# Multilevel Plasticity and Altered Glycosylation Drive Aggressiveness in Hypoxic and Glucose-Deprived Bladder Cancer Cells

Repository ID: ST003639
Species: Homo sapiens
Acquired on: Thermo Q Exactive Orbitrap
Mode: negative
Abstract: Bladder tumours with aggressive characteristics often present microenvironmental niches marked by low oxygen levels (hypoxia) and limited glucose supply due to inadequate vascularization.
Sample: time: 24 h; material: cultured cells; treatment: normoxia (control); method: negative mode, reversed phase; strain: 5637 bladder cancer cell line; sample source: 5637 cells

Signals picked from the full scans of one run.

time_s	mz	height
2	170.9457	1.0e5
2	326.8535	5.5e4
5	125.8982	2.0e5
5	272.8837	7.5e4
5	469.7990	6.5e4
5	182.9668	6.3e4
5	144.9087	5.6e4
6	175.8735	6.2e4
6	295.8326	5.8e4
8	369.8741	1.3e5
8	244.8850	6.3e4
8	242.9171	6.1e4
8	134.9138	5.7e4
8	161.8843	5.6e4
9	161.9253	4.4e5
9	230.8826	2.2e5
9	301.8627	6.8e4
9	174.9629	6.7e4
9	454.8196	6.0e4
9	316.8715	5.2e4
10	238.9161	1.3e5
10	330.8163	7.1e4
10	226.9134	6.3e4
10	246.8648	6.2e4
12	178.9157	3.6e5
12	436.8177	7.2e4
13	179.0029	7.7e4
13	308.8994	7.1e4
13	269.8331	5.5e4
13	201.8477	5.0e4
13	406.9508	5.0e4
14	252.9973	1.5e5
14	203.9368	1.2e5
14	205.9158	9.8e4
14	172.1420	5.8e4
14	171.9042	5.8e4
14	102.9559	5.8e4
14	296.8406	5.3e4
16	194.9053	3.1e5
16	343.8230	1.7e5
